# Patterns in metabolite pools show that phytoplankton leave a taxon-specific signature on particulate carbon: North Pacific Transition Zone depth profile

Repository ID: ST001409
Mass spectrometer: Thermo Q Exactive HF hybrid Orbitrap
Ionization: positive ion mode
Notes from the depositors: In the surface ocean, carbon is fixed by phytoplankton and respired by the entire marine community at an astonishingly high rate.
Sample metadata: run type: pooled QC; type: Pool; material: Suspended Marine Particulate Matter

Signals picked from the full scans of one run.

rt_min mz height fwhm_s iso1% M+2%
14.86 277.965 8.3e5 34 10 12
14.86 94.546 6.1e5 531 - -
14.86 511.896 5.8e5 29 - -
14.86 366.909 4.4e5 25 - -
14.86 293.991 4.2e5 26 - -
14.88 278.961 1.2e6 34 - -
14.88 95.044 7.9e5 513 - -
14.88 292.942 5.1e5 31 - -
14.89 494.869 1.0e6 27 32 48
14.89 367.959 4.7e5 24 15 23
14.89 469.918 4.1e5 22 - -
14.91 276.965 5.9e6 33 - -
14.91 350.932 2.4e6 27 16 25
14.91 221.008 1.6e6 40 - -
14.91 319.988 1.3e6 30 - -
14.91 294.975 1.0e6 27 - -
14.91 368.943 6.5e5 24 - -
14.91 422.898 4.2e5 36 25 18
14.91 296.972 2.3e5 27 - -
14.94 124.087 6.1e5 10 - -
14.97 73.532 2.2e5 422 - -
14.98 84.064 3.3e5 93 - -
15.00 461.928 4.3e5 32 37 -
15.09 404.987 2.3e5 38 - -
15.10 245.025 2.6e6 40 - -
15.10 124.087 6.4e5 4 - -
15.13 161.970 2.5e5 42 - -
15.15 244.024 1.9e7 40 - -
15.15 260.001 1.0e6 40 - -
15.15 204.995 8.7e5 41 - -
15.15 218.975 3.3e5 41 - -
15.15 386.931 3.0e5 40 24 16
15.16 144.982 1.3e7 645 - -
15.16 250.988 7.0e6 44 - -
15.16 246.021 3.2e6 40 - -
15.16 268.014 7.1e5 52 - -
15.16 97.992 4.0e5 6 - -
15.18 146.980 6.1e6 644 4 -
15.18 363.960 3.4e5 40 32 36
15.20 265.003 7.2e5 42 - -
15.20 124.087 6.3e5 32 - -
15.20 223.005 2.6e5 39 - -
15.21 384.934 8.3e5 40 - -
15.26 202.997 6.1e6 41 11 -
15.26 61.040 9.1e5 51 - -
15.26 130.967 3.7e5 186 - -
15.26 338.342 3.6e5 110 27 -
15.26 385.935 2.8e5 40 - -
15.27 282.279 3.0e5 169 - -
15.27 103.956 2.6e5 614 - -
15.30 284.004 9.4e5 39 27 -
15.30 348.967 7.7e5 40 31 33
15.36 286.001 2.8e5 41 - -
15.41 242.977 2.4e5 28 - -
15.48 112.087 5.1e5 29 - -
15.53 90.092 4.3e5 7 - -
15.54 84.081 5.5e5 116 9 -
15.66 180.044 8.0e5 407 - -
15.71 112.087 5.3e5 6 - -
15.86 112.087 5.4e5 14 - -
15.89 165.064 2.4e5 12 - -
15.97 125.071 3.2e5 101 - -
15.98 124.087 5.6e5 25 - -
16.06 179.054 5.0e5 409 14 -
16.07 90.092 4.1e5 30 6 -
16.09 165.071 8.1e5 5 - -
16.22 165.071 7.3e5 32 - -
16.24 114.092 5.1e5 152 - -
16.25 90.092 4.4e5 16 - -
16.31 124.087 5.5e5 15 - -
16.34 112.087 5.9e5 57 - -
16.34 101.071 3.2e5 76 - -
16.40 88.076 3.1e5 105 - -
16.40 165.064 2.6e5 10 - -
16.48 124.087 5.5e5 22 - -
16.48 114.092 4.5e5 10 - -
16.60 90.092 4.3e5 26 - -
16.63 82.014 1.0e6 97 3 -
16.80 114.092 4.8e5 30 - -
16.81 164.067 4.4e7 412 - -
16.81 166.064 6.3e6 412 7 -
16.81 124.087 5.6e5 17 - -
16.89 165.071 7.6e5 20 - -
16.93 82.014 1.0e6 25 - -
16.96 90.092 4.2e5 46 - -
16.98 112.087 5.4e5 4 - -
17.08 124.087 5.4e5 32 - -
17.08 170.068 3.9e5 19 15 -
17.20 165.068 4.5e6 412 - -
17.22 84.081 4.7e5 68 - -
17.22 101.071 3.1e5 10 - -
17.40 165.071 7.9e5 14 - -
17.41 82.014 1.0e6 10 - -
17.41 165.064 2.7e5 14 - -
17.64 101.071 2.9e5 19 - -
17.70 82.014 1.1e6 24 3 -
17.71 101.071 3.0e5 9 - -
17.79 84.081 3.1e5 4 - -
17.80 165.071 7.7e5 30 - -
17.80 118.065 3.0e5 218 11 -
17.82 175.119 1.3e6 20 - -
17.82 112.087 5.5e5 56 - -
17.85 84.081 4.5e5 15 - -
17.91 61.040 1.1e6 152 - -
17.96 90.092 4.5e5 28 - -
17.97 112.087 5.1e5 65 - -
18.03 124.087 5.4e5 44 - -
18.03 101.071 3.0e5 14 - -
18.12 84.081 4.2e5 6 - -
18.21 165.064 2.7e5 27 - -
18.36 84.081 4.0e5 40 - -
18.39 124.087 5.1e5 18 - -
18.47 101.071 2.9e5 70 - -
18.53 114.092 5.1e5 87 - -
18.56 90.092 4.6e5 13 - -
18.65 124.087 5.0e5 7 - -
18.71 88.076 3.4e5 115 - -
18.74 90.092 4.6e5 14 - -
18.77 114.559 8.0e5 115 - -
18.78 124.087 4.9e5 22 - -
18.90 84.081 3.9e5 14 - -
18.96 90.092 4.0e5 7 - -
19.08 165.064 2.5e5 14 - -
19.10 165.071 7.9e5 15 - -
19.14 114.092 5.0e5 39 - -
19.19 84.081 3.4e5 10 - -
19.20 82.014 1.1e6 33 - -
19.27 90.092 4.0e5 18 - -
19.34 181.031 5.1e6 397 - -
19.34 165.064 2.8e5 14 - -
19.34 101.071 2.5e5 20 - -
19.39 84.081 3.1e5 14 - -
19.42 90.092 4.3e5 11 6 -
19.43 82.014 1.1e6 18 - -
19.58 124.087 4.8e5 54 - -
19.58 112.087 4.2e5 32 - -
19.63 138.027 3.2e5 407 - -
19.63 84.081 3.0e5 7 - -
19.69 165.064 2.6e5 11 - -
19.72 101.071 2.8e5 14 - -
19.73 90.092 4.7e5 23 - -
19.73 84.081 3.3e5 11 - -
19.78 61.040 1.1e6 221 - -
20.08 114.559 7.8e5 54 - -
20.08 90.092 4.3e5 24 6 -
20.08 84.081 3.2e5 24 - -
20.17 101.071 2.6e5 46 - -
20.18 183.029 1.4e6 397 - -
20.18 124.087 4.3e5 24 - -
20.20 182.031 1.3e6 397 5 -
20.20 112.087 4.2e5 68 - -
20.20 167.047 2.9e5 391 - -
20.24 201.039 5.9e5 391 - -
20.35 165.071 6.8e5 45 - -
20.35 84.081 3.1e5 9 8 -
20.36 111.056 2.3e5 116 - -
20.45 126.041 2.8e5 403 - -
20.50 82.014 1.2e6 38 - -
20.53 90.092 4.0e5 9 - -
20.53 84.081 3.2e5 26 - -
20.64 101.071 2.3e5 9 - -
20.68 130.967 5.2e5 246 - -
20.70 123.040 4.0e7 407 - -
20.74 82.014 1.1e6 13 - -
20.82 90.092 4.3e5 24 - -
20.82 165.064 2.5e5 5 - -
20.85 84.081 2.9e5 10 - -
20.88 225.021 1.1e6 394 - -
20.88 114.559 7.8e5 75 - -
21.01 124.041 5.0e6 407 - -
21.01 82.014 1.2e6 39 - -
21.01 239.021 8.9e5 371 - -
21.01 130.967 4.9e5 73 - -
21.03 125.038 5.7e6 407 - -
21.03 269.011 6.6e5 394 - -
21.04 143.049 1.3e6 401 - -
21.12 84.081 3.1e5 10 8 -
21.25 132.965 2.5e5 249 - -
21.28 165.071 6.3e5 6 - -
21.33 313.000 1.7e6 393 - -
21.42 199.042 2.1e6 392 - -
21.42 314.002 5.3e5 392 - -
21.46 141.051 8.7e6 401 13 -
21.46 124.044 1.6e6 407 - -
21.54 314.997 4.8e5 391 - -
21.63 84.081 2.6e5 7 - -
21.65 207.073 3.0e5 420 - -
21.74 166.046 2.5e6 393 3 17
21.83 151.035 2.6e6 399 - -
21.87 74.097 2.0e6 349 - -
21.90 192.062 9.0e5 398 - -
21.95 64.016 9.0e5 14 - -
21.96 122.007 1.6e6 12 - -
21.96 165.071 6.3e5 4 - -
21.98 82.014 1.5e6 35 - -
21.98 125.045 3.7e5 406 - -
